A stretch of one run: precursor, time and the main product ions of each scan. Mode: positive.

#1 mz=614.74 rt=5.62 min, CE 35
* 367.1675 -> 1000

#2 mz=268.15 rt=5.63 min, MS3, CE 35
* 212.0681 -> 1000
* 252.1523 -> 49

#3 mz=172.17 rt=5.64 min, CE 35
* 130.8562 -> 1000
* 154.0431 -> 656
* 144.1546 -> 610
* 126.0591 -> 303
* 111.9740 -> 89

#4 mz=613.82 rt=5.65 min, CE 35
* 595.3130 -> 1000
* 220.0638 -> 688
* 360.1873 -> 631
* 482.1934 -> 504
* 397.1436 -> 438
* 577.9201 -> 353
* 596.5714 -> 259
* 568.2147 -> 251

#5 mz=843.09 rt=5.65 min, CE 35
* 518.8150 -> 1000

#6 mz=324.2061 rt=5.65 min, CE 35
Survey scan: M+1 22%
* 269.1879 -> 1000
* 268.1599 -> 247

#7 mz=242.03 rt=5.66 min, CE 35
* 200.8253 -> 1000
* 224.1351 -> 109
* 184.1973 -> 48
* 84.0343 -> 39
* 155.0541 -> 38
* 225.1572 -> 37
* 222.9911 -> 33
* 164.1386 -> 26
* 205.0542 -> 21

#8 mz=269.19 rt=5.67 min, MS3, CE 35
* 213.1069 -> 1000
* 212.0912 -> 399
* 253.1600 -> 75

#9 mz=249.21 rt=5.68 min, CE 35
* 172.9236 -> 1000
* 115.0019 -> 164
* 231.0884 -> 156
* 116.9509 -> 98
* 159.0042 -> 91
* 175.0529 -> 91
* 203.0426 -> 83
* 205.0006 -> 40
* 208.0778 -> 39
* 240.2566 -> 36
* 132.9016 -> 28
* 123.1274 -> 24

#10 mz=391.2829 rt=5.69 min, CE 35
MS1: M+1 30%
* 260.7122 -> 1000
* 148.9595 -> 973
* 278.9998 -> 717
* 261.7461 -> 650
* 166.9481 -> 368
* 150.0815 -> 366
* 145.1712 -> 287
* 312.9282 -> 252
* 280.2389 -> 222
* 167.9167 -> 153
* 159.0449 -> 148
* 374.3278 -> 61

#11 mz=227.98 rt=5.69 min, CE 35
* 186.9462 -> 1000
* 210.2177 -> 146
* 211.0135 -> 72
* 154.1662 -> 67
* 209.0286 -> 61
* 200.2256 -> 51
* 111.0334 -> 21
* 135.1114 -> 20

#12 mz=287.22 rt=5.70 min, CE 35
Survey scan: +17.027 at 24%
* 224.8925 -> 1000
* 158.8194 -> 904
* 254.2264 -> 776
* 145.1028 -> 445
* 222.8753 -> 333
* 259.0829 -> 295
* 187.0982 -> 263

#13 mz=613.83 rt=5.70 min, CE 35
* 434.2120 -> 1000
* 567.9653 -> 868
* 473.2912 -> 789
* 431.0172 -> 542
* 577.1950 -> 377

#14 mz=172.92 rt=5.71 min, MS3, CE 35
* 116.8304 -> 1000

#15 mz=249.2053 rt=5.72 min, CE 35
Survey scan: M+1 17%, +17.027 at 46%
* 172.8939 -> 1000
* 231.1320 -> 148
* 116.8433 -> 69
* 174.9986 -> 67
* 220.8685 -> 63
* 193.1582 -> 60
* 202.9687 -> 55
* 133.0340 -> 24
* 158.9865 -> 23

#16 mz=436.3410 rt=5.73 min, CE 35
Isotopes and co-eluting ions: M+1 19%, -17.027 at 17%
* 390.9996 -> 1000
* 268.8951 -> 160
* 399.8275 -> 65
* 260.5692 -> 53

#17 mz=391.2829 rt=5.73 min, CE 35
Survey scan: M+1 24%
* 149.0973 -> 1000
* 279.8051 -> 992
* 168.1348 -> 523
* 150.0185 -> 493
* 166.9074 -> 384
* 160.8542 -> 379
* 350.9633 -> 367
* 361.2783 -> 211
* 114.0456 -> 101

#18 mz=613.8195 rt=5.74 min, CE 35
* 577.7902 -> 1000
* 569.5558 -> 433
* 540.8055 -> 217

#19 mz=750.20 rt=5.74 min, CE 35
* 578.4343 -> 1000
* 511.9693 -> 819

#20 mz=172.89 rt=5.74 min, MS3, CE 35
* 116.9819 -> 1000
* 156.1348 -> 303
* 59.0945 -> 196
* 114.9702 -> 155
* 158.1351 -> 94

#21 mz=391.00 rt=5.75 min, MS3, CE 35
* 149.0036 -> 1000
* 279.4123 -> 789
* 167.0935 -> 673
* 260.0799 -> 482
* 261.0741 -> 397

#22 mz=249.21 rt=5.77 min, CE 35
* 172.9676 -> 1000
* 174.8161 -> 109
* 230.9455 -> 88
* 116.9599 -> 80
* 158.8522 -> 52
* 190.9690 -> 31
* 221.2645 -> 25
* 203.0071 -> 24

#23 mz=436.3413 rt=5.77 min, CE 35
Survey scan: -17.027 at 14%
* 391.0489 -> 1000
* 260.2931 -> 47
* 261.0813 -> 22

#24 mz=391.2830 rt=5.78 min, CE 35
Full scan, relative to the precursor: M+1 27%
* 166.8912 -> 1000
* 280.0259 -> 751
* 167.9590 -> 625
* 149.0106 -> 604
* 150.1864 -> 180
* 262.0984 -> 149

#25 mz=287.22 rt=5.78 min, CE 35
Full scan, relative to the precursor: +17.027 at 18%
* 198.9196 -> 1000
* 224.0632 -> 616
* 270.0556 -> 554
* 188.8794 -> 539
* 269.0381 -> 385
* 132.9105 -> 148
* 202.0743 -> 142

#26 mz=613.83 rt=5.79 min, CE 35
* 497.9595 -> 1000
* 522.2324 -> 242

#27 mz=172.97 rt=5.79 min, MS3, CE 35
* 116.7941 -> 1000
* 58.9819 -> 245
* 114.8719 -> 69
* 76.6253 -> 69
* 106.4206 -> 57

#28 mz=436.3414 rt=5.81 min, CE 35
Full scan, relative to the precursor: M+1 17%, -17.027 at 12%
* 391.1323 -> 1000
* 279.0023 -> 20

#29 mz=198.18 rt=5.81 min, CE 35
* 121.0063 -> 1000
* 82.8853 -> 907
* 170.1253 -> 845
* 128.0313 -> 796
* 92.9809 -> 790
* 180.0675 -> 697
* 157.0565 -> 690
* 111.1137 -> 539
* 99.9188 -> 320
* 68.9341 -> 316
* 174.8359 -> 289
* 113.9945 -> 264
* 106.9017 -> 241
* 70.1012 -> 239
* 141.9788 -> 214
* 135.0392 -> 140
* 125.1098 -> 134
* 155.1824 -> 119
* 80.9047 -> 105
* 183.8494 -> 79
* 122.8550 -> 70
* 66.9219 -> 59

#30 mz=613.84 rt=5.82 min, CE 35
* 577.7469 -> 1000
* 166.0466 -> 720
* 452.3466 -> 501
* 316.1201 -> 401
* 523.8970 -> 364

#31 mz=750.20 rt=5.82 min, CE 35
* 685.4111 -> 1000
* 731.5910 -> 988
* 706.8963 -> 828
* 635.5446 -> 808
* 316.8626 -> 570
* 626.8627 -> 451
* 535.1765 -> 363
* 729.4370 -> 331
* 380.4261 -> 302
* 682.0294 -> 301

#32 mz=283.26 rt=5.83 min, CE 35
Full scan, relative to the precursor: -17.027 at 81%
* 265.2102 -> 1000
* 241.7952 -> 536
* 247.2512 -> 415
* 177.1553 -> 52
* 165.1896 -> 52
* 133.1426 -> 46
* 202.8053 -> 43
* 149.1236 -> 43
* 237.0061 -> 36
* 111.0762 -> 27
* 108.9641 -> 25
* 209.1374 -> 24
* 154.9663 -> 24
* 254.9414 -> 23
* 97.1328 -> 23
* 92.8919 -> 23
* 194.9881 -> 22

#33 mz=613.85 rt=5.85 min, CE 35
* 542.0775 -> 1000
* 376.2144 -> 918
* 577.5700 -> 530
* 357.4082 -> 237
* 556.6821 -> 214

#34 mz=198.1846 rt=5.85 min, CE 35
* 96.9700 -> 1000
* 170.1709 -> 678
* 156.9721 -> 653
* 180.1338 -> 423
* 127.9856 -> 298
* 82.9823 -> 286
* 121.0396 -> 271
* 68.9416 -> 220
* 100.0167 -> 173
* 78.9639 -> 164
* 181.0348 -> 159
* 163.1732 -> 148
* 135.0428 -> 120
* 142.1001 -> 113
* 72.9203 -> 97
* 178.0540 -> 84
* 86.1228 -> 77

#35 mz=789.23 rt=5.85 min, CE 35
* 506.2845 -> 1000
* 772.7202 -> 323
* 744.2397 -> 262
* 698.4647 -> 174

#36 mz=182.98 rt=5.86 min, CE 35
* 141.9272 -> 1000
* 165.1765 -> 48
* 159.8600 -> 35

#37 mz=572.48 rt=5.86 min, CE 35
* 467.3945 -> 1000
* 530.9685 -> 697
* 554.6627 -> 437
* 555.3477 -> 353
* 383.8386 -> 287
* 504.5745 -> 287
* 531.7498 -> 229
* 299.1931 -> 204
* 355.2180 -> 162
* 409.9385 -> 141
* 515.7883 -> 131
* 533.9413 -> 106
* 496.7863 -> 103
* 525.3118 -> 88
* 526.5633 -> 76
* 535.5084 -> 76
* 482.0510 -> 69
* 441.1469 -> 48
* 200.8061 -> 48

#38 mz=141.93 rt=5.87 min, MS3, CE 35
* 97.8752 -> 1000

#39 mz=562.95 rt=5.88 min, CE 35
* 513.2707 -> 1000

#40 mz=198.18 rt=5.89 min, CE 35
* 156.9159 -> 1000
* 180.0763 -> 861
* 86.0605 -> 663
* 82.9642 -> 549
* 96.8537 -> 487
* 106.9379 -> 438
* 121.0061 -> 306
* 163.1099 -> 295
* 113.9748 -> 186
* 125.0845 -> 179
* 124.0796 -> 174
* 137.9624 -> 158
* 170.1591 -> 156
* 83.8757 -> 144
* 93.0282 -> 135
* 168.8054 -> 120
* 151.9742 -> 113
* 181.0970 -> 113
* 84.9008 -> 83
* 151.1850 -> 82
* 109.1067 -> 70
* 174.9226 -> 64
* 71.0103 -> 50
* 142.1743 -> 40
* 136.8275 -> 38
* 68.9014 -> 35
* 78.8897 -> 24

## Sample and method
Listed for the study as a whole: food metagenome, blank sample
Acquired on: LTQ-FT (Thermo Fisher Scientific)
Run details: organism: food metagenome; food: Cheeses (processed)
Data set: Untargeted metabolome analysis of foods using LC-MS (1)
Repository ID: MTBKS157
